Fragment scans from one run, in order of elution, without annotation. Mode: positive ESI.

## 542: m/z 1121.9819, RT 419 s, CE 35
559.084 2
666.795 2
678.080 6
758.154 3
759.194 2
766.178 2
778.118 12
779.134 5
790.194 3
870.023 4
878.073 12
879.103 8
879.999 6
890.140 29
891.428 3
970.227 7
990.066 100
991.178 16
1103.452 3

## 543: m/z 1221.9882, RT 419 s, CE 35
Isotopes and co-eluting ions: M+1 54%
555.142 3
666.207 5
767.348 2
778.082 8
866.125 2
867.050 2
878.080 26
879.318 4
890.042 19
958.196 2
970.238 3
978.165 18
990.101 42
991.036 3
1090.055 100
1090.985 9
1221.970 43

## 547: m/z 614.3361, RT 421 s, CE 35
344.018 10
533.983 28
550.701 10
552.830 7
553.458 5
554.871 22
567.936 100
572.789 20
586.369 15
591.082 34
593.839 10
595.734 99
597.275 63

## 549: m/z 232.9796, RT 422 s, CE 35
176.928 4
191.883 100
194.863 2
205.048 2
209.850 22
215.018 6
217.958 14

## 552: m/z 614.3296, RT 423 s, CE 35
261.229 38
288.077 24
347.266 51
450.128 22
498.088 21
508.836 29
525.455 27
526.899 19
535.037 45
538.074 34
554.564 38
559.731 55
567.375 41
568.031 100
568.710 9
569.781 16
578.018 19
586.130 22
588.909 21
594.087 47
595.673 44
596.604 69
597.613 51
605.701 62
610.138 81

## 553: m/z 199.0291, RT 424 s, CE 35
67.031 5
69.011 14
70.992 3
72.045 4
79.028 5
80.955 13
82.939 29
84.000 5
86.100 5
93.011 9
95.034 10
96.096 3
96.996 22
99.970 10
106.951 13
109.033 3
111.067 20
114.048 7
121.087 13
125.117 5
128.148 9
135.010 4
138.998 3
156.202 4
157.903 100
163.068 3
171.040 2
180.091 6
181.084 7

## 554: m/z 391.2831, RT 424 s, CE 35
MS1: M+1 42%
120.874 11
149.061 100
149.982 61
167.046 78
168.218 3
224.187 10
261.728 8
269.315 9
279.979 67
302.866 5
310.818 14
319.939 9
330.128 11
338.909 4
339.997 14
344.316 3
346.000 21
347.095 6
348.933 10
350.810 17
363.039 12
364.784 7
367.676 7
368.669 25
371.220 18
373.966 57
375.049 4

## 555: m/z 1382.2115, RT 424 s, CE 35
660.284 44
1251.604 77
1323.399 100

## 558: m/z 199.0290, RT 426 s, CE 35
66.998 4
68.915 13
71.010 4
71.954 6
79.031 5
81.063 14
82.949 28
84.055 4
85.021 2
86.086 5
91.045 2
93.114 11
95.019 17
95.987 3
96.987 24
98.022 3
100.054 9
107.078 15
110.080 3
111.061 19
114.155 5
121.137 12
123.096 2
124.005 3
125.007 6
126.112 2
128.129 7
135.129 4
139.030 3
158.012 100
163.183 9
180.138 5
181.117 5

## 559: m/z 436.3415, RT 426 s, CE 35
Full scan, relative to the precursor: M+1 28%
149.090 3
278.951 3
391.002 100
395.146 8
395.862 7
418.972 3

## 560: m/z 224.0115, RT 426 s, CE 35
136.934 3
145.052 2
153.156 8
166.958 3
180.970 3
182.973 100
194.916 3
200.917 3
205.913 13
206.980 25
208.064 31
210.106 3

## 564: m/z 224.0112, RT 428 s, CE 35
152.021 7
153.089 8
164.967 3
178.161 5
179.959 4
182.919 100
194.010 3
195.075 6
200.945 5
203.202 10
205.129 11
207.212 18
208.126 27
209.076 3
209.892 7
214.794 3

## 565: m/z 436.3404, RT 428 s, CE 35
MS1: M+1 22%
149.102 7
279.214 4
350.843 2
382.764 3
390.247 14
391.070 100
394.932 9
417.774 4

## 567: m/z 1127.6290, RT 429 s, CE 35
929.953 100
1081.252 71
1083.508 47
1100.317 42

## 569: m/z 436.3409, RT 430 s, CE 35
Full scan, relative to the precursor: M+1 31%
260.141 2
278.829 2
314.156 2
364.777 2
378.143 3
391.191 100
394.771 5
395.800 3
415.298 2
417.739 8

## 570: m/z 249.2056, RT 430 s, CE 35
97.119 3
100.989 9
116.903 12
161.187 3
173.017 100
174.908 9
189.045 4
190.944 2
193.048 3
203.033 4
204.957 6
207.925 9
208.923 5
221.087 6
231.175 17

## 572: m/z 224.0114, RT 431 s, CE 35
80.913 3
111.012 3
153.146 13
165.042 4
167.034 3
170.076 3
177.097 2
178.034 5
181.061 4
183.014 100
195.151 4
204.073 3
205.198 18
206.035 12
207.161 36
208.162 26
210.089 4

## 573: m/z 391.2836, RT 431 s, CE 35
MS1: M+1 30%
148.915 100
149.909 35
166.889 24
167.916 18
219.046 3
255.891 5
268.131 3
275.888 2
279.118 7
279.931 43
285.118 6
285.963 6
291.808 5
293.753 3
301.156 14
302.860 18
311.747 2
328.880 2
346.044 15
350.860 13
355.890 5
364.248 3
365.043 2
373.931 4
380.691 15
382.939 5
389.237 2

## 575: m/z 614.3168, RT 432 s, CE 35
303.210 31
357.974 31
435.287 12
464.359 13
483.344 18
503.706 17
507.876 11
521.443 28
529.265 46
534.747 10
570.926 30
588.890 35
590.698 60
593.147 21
596.149 100
596.917 34
597.613 9
600.283 73

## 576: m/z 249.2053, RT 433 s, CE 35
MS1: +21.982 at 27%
100.945 9
115.007 23
116.934 12
173.023 100
175.054 11
193.001 2
203.029 6
205.018 4
208.003 8
208.905 4
221.059 7
231.030 19

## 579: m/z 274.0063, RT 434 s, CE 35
82.934 10
84.886 10
145.166 4
147.021 3
159.080 14
172.130 6
197.133 11
199.171 10
204.948 7
207.254 6
215.208 6
217.040 29
218.215 9
227.890 26
229.947 7
230.887 5
233.027 100
243.785 2
246.067 37
251.024 21
252.942 29
255.235 25
256.323 83
257.206 3
262.832 36
263.968 8

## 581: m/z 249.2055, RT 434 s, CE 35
101.001 7
114.942 30
116.959 18
172.956 100
174.962 14
193.094 5
202.915 7
205.051 3
208.005 9
208.978 3
221.147 5
230.999 24

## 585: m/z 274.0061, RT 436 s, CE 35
94.891 4
105.141 5
138.155 10
155.200 5
160.883 16
163.042 7
173.057 9
177.212 16
187.913 2
200.093 9
203.111 10
205.899 7
210.189 4
214.249 19
215.114 15
221.991 4
226.099 10
227.925 19
230.071 19
231.752 29
232.974 100
250.933 4
252.982 9
255.099 49
256.117 48
257.021 10
265.289 12

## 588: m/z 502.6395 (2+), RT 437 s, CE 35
218.919 9
314.510 27
424.044 10
428.785 16
430.004 53
440.971 27
443.087 13
445.588 35
461.906 35
472.163 42
474.802 100
475.821 18
484.146 50
485.227 29
492.918 36

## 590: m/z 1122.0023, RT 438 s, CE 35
545.952 3
562.694 3
565.983 5
654.210 4
655.214 3
666.144 5
678.162 4
745.872 3
766.101 5
767.082 4
778.451 24
779.424 4
790.261 6
858.184 4
876.043 3
878.176 39
879.218 3
890.130 42
890.961 3
990.068 100
991.190 20
1008.096 4
1011.208 3
1075.933 4
1100.743 4

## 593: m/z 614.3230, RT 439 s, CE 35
272.922 39
286.354 13
361.083 34
394.258 71
531.566 23
532.239 13
539.597 37
559.020 34
570.422 25
572.059 61
573.300 54
583.504 100
584.276 66
585.484 44
586.394 41
593.229 79
596.363 82
597.092 89
598.527 44
601.321 48

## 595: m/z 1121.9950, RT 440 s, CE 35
433.399 2
470.941 3
545.738 3
634.022 3
679.178 2
758.170 3
767.281 4
778.082 10
789.915 3
858.006 3
870.266 3
878.084 24
878.990 4
890.116 27
891.218 3
990.215 100
991.172 8
1084.631 2

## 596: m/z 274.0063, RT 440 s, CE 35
83.110 2
105.896 3
124.153 6
131.044 3
161.011 6
174.887 5
185.098 3
186.097 13
199.046 7
200.820 9
212.078 5
217.772 12
230.883 10
232.241 40
232.965 100
246.165 8
251.180 14
255.156 83
255.860 79
263.183 3

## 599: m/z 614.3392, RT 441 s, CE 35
264.811 14
321.860 15
366.214 44
432.120 29
435.880 51
462.691 23
520.999 27
540.288 31
541.794 21
547.153 12
551.925 11
552.920 13
567.373 26
567.995 99
568.763 63
571.980 58
572.815 43
577.708 57
595.461 100

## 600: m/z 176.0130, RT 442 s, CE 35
119.002 2
130.057 15
131.902 4
133.014 3
133.969 4
134.981 34
137.114 3
148.080 17
152.970 7
157.976 100
166.158 2

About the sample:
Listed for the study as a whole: Petroselinum crispum, blank sample
Mass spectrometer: LTQ-FT (Thermo Fisher Scientific)
Sample: cultivar: Paramount; organism: Petroselinum crispum; treatment: cultivation shelf grown; tissue: shoot
Study: LC-MS analysis of parsley
Accession: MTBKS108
